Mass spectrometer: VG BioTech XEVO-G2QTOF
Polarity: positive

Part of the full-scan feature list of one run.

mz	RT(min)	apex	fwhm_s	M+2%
200.993	12.97	4.5e2	1	-
91.506	12.97	4.3e2	0	-
145.987	12.97	3.8e2	2	-
287.889	12.97	6.7e2	2	-
129.954	12.97	4.1e2	4	-
274.857	12.97	6.1e2	2	-
170.974	12.97	4.7e2	2	-
153.011	12.98	7.9e2	4	-
262.855	12.98	5.4e2	1	-
88.510	12.98	4.6e2	2	-
227.983	12.98	4.3e2	4	-
112.520	12.98	4.2e2	2	-
228.933	12.98	4.1e2	3	-
420.785	12.98	3.8e2	0	-
90.009	12.98	7.6e2	7	-
206.437	12.98	6.1e2	3	-
153.961	12.98	4.0e2	2	-
125.472	12.98	3.9e2	2	-
148.973	13.00	6.5e2	2	-
197.990	13.00	3.6e2	2	-
134.478	13.01	3.6e2	2	-
301.890	13.01	5.4e2	5	-
127.965	13.01	4.0e2	1	-
146.973	13.01	6.3e2	1	-
201.009	13.01	5.3e2	3	-
88.508	13.01	6.0e2	1	-
256.892	13.01	5.8e2	2	-
266.889	13.01	4.8e2	2	-
141.979	13.01	3.6e2	1	-
137.966	13.02	4.4e2	4	-
263.869	13.02	3.9e2	2	-
223.991	13.02	3.7e2	1	-
281.385	13.02	8.1e2	4	-
139.000	13.02	3.6e2	1	-
408.787	13.02	8.1e2	9	-
276.895	13.02	7.8e2	1	-
299.917	13.02	4.1e2	2	-
172.998	13.02	3.6e2	3	-
299.913	13.02	4.3e2	2	-
228.936	13.02	5.8e2	1	-
141.986	13.02	3.7e2	1	-
88.511	13.03	3.7e2	1	-
145.921	13.03	3.5e2	1	-
178.993	13.03	3.4e2	1	-
276.900	13.03	8.4e2	1	-
148.473	13.03	8.1e2	5	-
259.890	13.03	6.8e2	0	-
115.965	13.03	4.4e2	3	-
127.968	13.03	5.9e2	2	-
168.484	13.04	4.4e2	2	-
89.939	13.04	4.6e2	1	-
270.888	13.04	6.1e2	2	-
127.458	13.04	5.3e2	2	-
158.000	13.04	3.7e2	1	-
172.994	13.05	6.4e2	2	-
146.974	13.05	6.1e2	3	-
88.510	13.05	5.2e2	1	-
471.792	13.05	4.1e2	2	-
200.993	13.05	3.9e2	2	-
281.388	13.05	5.6e2	2	-
301.889	13.05	5.3e2	1	-
167.983	13.05	4.3e2	3	-
111.970	13.05	7.1e2	2	-
143.957	13.05	6.3e2	1	-
139.986	13.05	5.7e2	0	-
169.996	13.05	4.6e2	2	-
282.916	13.05	3.7e2	1	-
262.859	13.05	7.1e2	4	-
227.985	13.05	3.6e2	2	-
183.992	13.06	4.8e2	1	-
259.888	13.06	4.7e2	1	-
114.974	13.06	7.6e2	1	-
263.865	13.06	5.2e2	3	-
186.987	13.06	3.9e2	1	-
149.990	13.06	3.4e2	3	-
126.960	13.06	3.5e2	2	-
208.422	13.06	6.6e2	1	-
242.886	13.06	4.3e2	2	-
270.887	13.06	4.4e2	1	-
178.990	13.07	3.4e2	1	-
195.994	13.07	6.4e2	3	-
282.913	13.07	4.7e2	1	-
90.507	13.07	6.7e2	3	-
139.990	13.08	3.8e2	1	-
246.863	13.08	5.9e2	1	-
223.987	13.08	4.4e2	1	-
148.979	13.08	3.5e2	1	-
263.864	13.08	6.8e2	1	-
201.012	13.09	4.2e2	1	-
184.964	13.09	5.6e2	2	-
246.867	13.09	3.9e2	1	-
126.956	13.09	5.2e2	8	-
185.920	13.09	4.2e2	1	-
139.988	13.10	5.1e2	3	-
236.940	13.10	3.4e2	3	-
131.970	13.10	6.3e2	1	-
129.955	13.10	3.7e2	1	-
281.382	13.10	3.5e2	1	-
114.966	13.10	7.5e2	1	-
304.892	13.11	6.0e2	1	-
246.862	13.11	5.2e2	1	-
256.894	13.11	4.5e2	4	-
141.982	13.11	3.6e2	1	-
158.005	13.12	5.0e2	1	-
246.864	13.12	4.6e2	2	-
259.892	13.13	4.6e2	2	-
180.992	13.13	4.2e2	2	-
148.473	13.13	4.0e2	0	-
131.969	13.13	5.6e2	2	-
287.888	13.13	6.0e2	2	-
90.504	13.13	4.2e2	1	-
201.008	13.14	4.3e2	1	-
99.513	13.14	3.4e2	1	-
281.386	13.14	4.7e2	2	-
186.982	13.14	3.9e2	2	-
260.873	13.14	3.6e2	1	-
184.961	13.14	7.2e2	3	-
126.956	13.14	5.2e2	0	-
90.508	13.15	4.4e2	2	-
206.437	13.15	3.9e2	1	-
276.895	13.15	6.0e2	2	-
304.892	13.16	4.9e2	4	-
236.938	13.16	4.4e2	1	-
158.002	13.16	4.5e2	2	-
287.893	13.16	3.6e2	2	-
408.791	13.16	5.0e2	2	-
276.897	13.17	6.2e2	1	-
137.963	13.17	3.6e2	2	-
262.857	13.18	7.2e2	6	-
110.519	13.18	5.0e2	1	-
183.989	13.18	4.6e2	3	-
236.942	13.18	3.5e2	1	-
147.973	13.18	5.4e2	1	-
114.964	13.18	4.5e2	1	-
276.901	13.18	4.4e2	1	-
131.968	13.19	4.6e2	3	-
263.864	13.19	4.5e2	2	-
408.785	13.19	5.7e2	2	-
256.894	13.19	3.4e2	1	-
140.995	13.19	4.7e2	1	-
145.954	13.19	3.9e2	2	-
149.959	13.19	3.9e2	1	-
160.965	13.19	3.4e2	2	-
126.957	13.19	3.6e2	3	-
287.889	13.20	3.6e2	1	-
276.896	13.20	6.7e2	3	-
246.861	13.20	4.4e2	1	-
149.956	13.20	3.9e2	2	-
131.971	13.21	5.0e2	2	-
408.790	13.21	4.9e2	0	-
187.956	13.21	4.1e2	2	-
304.888	13.21	3.7e2	1	-
137.964	13.21	3.7e2	2	-
141.983	13.21	3.9e2	1	-
287.889	13.22	4.0e2	1	-
158.003	13.23	5.4e2	3	-
408.786	13.23	6.3e2	1	-
186.980	13.24	3.5e2	1	-
90.507	13.24	3.7e2	1	-
141.983	13.24	3.6e2	1	-
304.892	13.24	4.2e2	3	-
287.888	13.24	3.9e2	1	-
183.988	13.25	3.4e2	0	-
154.966	13.25	6.5e2	1	-
236.940	13.26	3.5e2	2	-
114.968	13.26	5.1e2	1	-
114.975	13.26	3.8e2	1	-
263.866	13.27	5.0e2	4	-
137.987	13.27	4.2e2	1	-
110.523	13.27	3.6e2	1	-
275.889	13.27	4.9e2	2	-
154.968	13.27	4.7e2	3	-
187.960	13.28	5.4e2	1	-
276.897	13.28	5.4e2	5	-
184.962	13.29	5.2e2	2	-
137.989	13.29	5.1e2	5	-
241.884	13.29	6.2e2	2	-
107.951	13.29	6.1e2	1	-
235.871	13.29	4.5e2	4	-
304.888	13.30	3.8e2	1	-
303.886	13.30	7.6e2	2	-
262.857	13.31	5.6e2	1	-
182.965	13.32	4.1e2	1	-
111.970	13.32	3.4e2	3	-
453.784	13.32	4.5e2	1	-
126.958	13.33	3.8e2	2	-
275.891	13.33	3.6e2	2	-
408.789	13.33	5.3e2	4	-
114.967	13.33	3.6e2	1	-
112.956	13.34	3.8e2	3	-
114.971	13.34	5.8e2	3	-
159.960	13.34	5.2e2	2	-
145.952	13.35	3.7e2	1	-
145.957	13.36	4.5e2	1	-
235.873	13.36	3.8e2	2	-
182.966	13.37	5.9e2	2	-
303.886	13.37	5.4e2	3	-
182.962	13.38	6.6e2	8	-
241.885	13.38	5.4e2	3	-
187.961	13.38	3.9e2	3	-
126.973	13.38	3.4e2	1	-
184.987	13.38	7.5e2	6	-
89.941	13.39	3.5e2	1	-
154.968	13.39	4.7e2	7	-
98.512	13.39	5.1e2	1	-
235.873	13.39	3.5e2	1	-
263.866	13.39	4.6e2	4	-
186.984	13.40	3.7e2	2	-
158.002	13.41	3.9e2	0	-
154.988	13.41	4.0e2	1	-
169.978	13.41	4.5e2	2	-
171.147	13.41	3.6e2	1	-
154.992	13.42	3.5e2	2	-
158.004	13.44	4.6e2	1	-
136.953	13.44	3.5e2	2	-
187.964	13.44	4.5e2	0	-
156.967	13.44	7.8e2	4	-
303.886	13.44	4.0e2	5	-
146.938	13.45	4.6e2	1	-
182.961	13.45	4.9e2	1	-
107.949	13.46	6.0e2	0	-
187.961	13.47	4.2e2	6	-
142.964	13.47	6.2e2	1	-
140.996	13.47	4.0e2	4	-
146.937	13.48	4.8e2	1	-
262.859	13.49	4.2e2	8	-
136.953	13.49	4.0e2	1	-
142.962	13.50	8.0e2	9	-
184.987	13.50	6.3e2	2	-
182.963	13.50	4.5e2	5	-
145.955	13.52	6.6e2	3	-
100.932	13.52	5.2e2	2	-
142.958	13.53	7.8e2	3	-
303.883	13.53	3.6e2	2	-
156.971	13.54	3.8e2	1	-
161.970	13.55	3.7e2	1	-
136.952	13.55	3.6e2	1	-
235.872	13.55	3.5e2	1	-
110.021	13.56	3.5e2	1	-
184.987	13.58	6.6e2	4	-
145.957	13.58	5.2e2	2	-
159.957	13.59	4.0e2	1	-
182.963	13.59	3.9e2	2	-
187.962	13.59	3.7e2	3	-
158.004	13.59	3.4e2	2	-
241.886	13.61	4.8e2	1	-
263.864	13.61	4.2e2	2	-
161.971	13.61	4.9e2	6	-
154.970	13.61	4.5e2	1	-
146.939	13.62	5.5e2	1	-
258.891	13.62	4.0e2	1	-
182.986	13.64	8.8e2	5	-
187.961	13.64	4.5e2	2	-
258.883	13.64	3.5e2	1	-
100.934	13.65	4.1e2	0	-
262.858	13.67	4.6e2	1	-
154.968	13.69	3.4e2	5	-
258.889	13.69	5.3e2	2	-
145.955	13.70	4.4e2	3	-
156.969	13.70	4.4e2	1	-
146.935	13.71	4.7e2	1	-
182.986	13.72	7.2e2	6	-
262.859	13.73	3.9e2	1	-
164.946	13.73	3.5e2	2	-
156.966	13.74	5.0e2	5	-
182.961	13.76	3.6e2	1	-
258.885	13.76	3.6e2	1	-
154.968	13.76	3.6e2	2	-
145.956	13.77	4.9e2	2	-
146.938	13.77	4.9e2	3	-
97.970	13.78	6.3e2	5	-
159.963	13.79	5.6e2	1	-
182.965	13.80	4.3e2	1	-
139.964	13.80	6.0e2	2	-
142.958	13.83	4.3e2	1	-
156.967	13.83	4.1e2	1	-
136.953	13.83	3.8e2	2	-
258.887	13.84	4.1e2	4	-
182.987	13.84	6.7e2	6	-
159.961	13.84	4.6e2	1	-
146.939	13.85	4.4e2	1	-
136.952	13.86	3.9e2	2	-
97.970	13.87	5.8e2	1	-
146.938	13.87	6.6e2	3	-
145.956	13.90	4.9e2	2	-
159.968	13.90	7.9e2	4	-
107.952	13.91	7.1e2	2	-
136.952	13.91	4.0e2	1	-
154.965	13.91	3.5e2	1	-
159.961	13.91	3.8e2	1	-
187.965	13.93	3.4e2	2	-
136.955	13.94	4.1e2	2	-
97.969	13.94	5.2e2	4	-
139.966	13.94	4.1e2	1	-
146.939	13.97	5.2e2	2	-
156.969	13.98	4.1e2	1	-
146.937	13.99	4.2e2	1	-
161.971	14.00	3.7e2	7	-
184.988	14.00	4.8e2	7	-
171.151	14.00	3.8e2	1	-
159.974	14.01	3.5e2	1	-
96.962	14.01	6.4e2	4	-
146.939	14.04	4.5e2	4	-
182.987	14.05	7.5e2	3	-
136.953	14.05	4.9e2	3	-
97.968	14.05	3.6e2	1	-
159.969	14.06	7.1e2	4	-
182.982	14.07	4.0e2	1	-
258.888	14.07	3.7e2	1	-
184.984	14.07	3.7e2	1	-
156.968	14.07	3.5e2	1	-
136.953	14.08	5.3e2	3	-
145.956	14.09	5.1e2	3	-
184.986	14.10	3.7e2	1	-
146.937	14.10	4.3e2	2	-
142.963	14.11	5.2e2	2	-
184.985	14.12	4.1e2	1	-
159.964	14.13	4.4e2	1	-
142.959	14.13	3.7e2	2	-
182.964	14.13	3.6e2	3	-
139.964	14.14	5.6e2	3	-
97.967	14.15	4.6e2	1	-
161.971	14.16	4.4e2	5	-
97.969	14.17	4.7e2	1	-
182.987	14.18	4.5e2	7	-
184.986	14.18	4.2e2	1	-
136.953	14.19	4.2e2	1	-
96.962	14.19	4.8e2	4	-
159.962	14.19	4.0e2	1	-
159.969	14.19	7.1e2	3	-
146.938	14.20	5.3e2	1	-
182.965	14.24	4.7e2	1	43
89.942	14.26	3.4e2	1	-
159.968	14.26	6.1e2	1	-
161.970	14.26	4.8e2	1	-
184.990	14.26	3.6e2	1	-
171.151	14.27	3.6e2	1	-
184.988	14.29	4.0e2	3	-
146.940	14.30	3.7e2	1	-
161.969	14.32	4.4e2	1	-
142.963	14.32	5.2e2	2	-
146.937	14.32	4.1e2	2	-
139.964	14.33	4.0e2	2	-
142.960	14.35	3.7e2	1	-
146.939	14.35	4.2e2	1	-
136.951	14.36	4.5e2	1	-
142.964	14.36	4.4e2	1	-
184.987	14.37	4.6e2	3	-
171.151	14.37	3.6e2	1	-
146.938	14.37	4.2e2	1	-
182.988	14.37	4.0e2	1	-
161.972	14.38	4.4e2	1	-
164.946	14.38	3.8e2	0	-
145.955	14.39	3.4e2	1	40
182.986	14.40	4.4e2	2	-
161.970	14.41	3.9e2	2	-
159.964	14.41	3.8e2	1	-
145.932	14.42	5.8e2	1	-
136.954	14.42	3.4e2	2	-
145.957	14.42	3.5e2	1	-
156.968	14.43	3.9e2	1	-
97.966	14.46	3.6e2	1	-
139.967	14.47	4.7e2	1	-
182.986	14.48	5.1e2	2	-
142.965	14.48	4.6e2	1	-
96.962	14.49	5.3e2	4	-
142.961	14.51	6.2e2	7	-
161.971	14.51	3.4e2	1	-
140.996	14.53	3.5e2	1	-
139.964	14.53	7.2e2	5	-
171.150	14.56	3.6e2	3	-
182.965	14.56	3.6e2	3	-
184.987	14.58	3.7e2	1	-
159.969	14.59	7.9e2	6	-
171.150	14.59	4.2e2	0	-
156.968	14.59	4.2e2	1	-
161.971	14.60	4.3e2	1	-
156.966	14.60	3.9e2	1	-
184.990	14.61	4.4e2	1	-
182.989	14.62	3.6e2	1	-
145.931	14.64	7.5e2	6	-
142.963	14.64	6.1e2	1	-
145.956	14.64	4.7e2	6	-
142.959	14.65	4.5e2	1	-
182.966	14.66	3.5e2	1	-
182.986	14.66	4.7e2	5	-
184.987	14.66	4.4e2	2	-
159.967	14.67	8.1e2	2	-
142.960	14.68	6.9e2	1	-
241.886	14.70	4.7e2	2	-
161.971	14.71	4.7e2	3	-
154.968	14.71	3.6e2	1	-
159.966	14.74	5.9e2	1	-
145.960	14.74	3.5e2	1	-
107.952	14.75	4.4e2	3	-
117.933	14.76	6.7e2	1	-
258.888	14.77	4.0e2	1	-
182.983	14.78	3.4e2	1	-
159.969	14.79	6.9e2	3	-
156.968	14.79	3.7e2	3	-
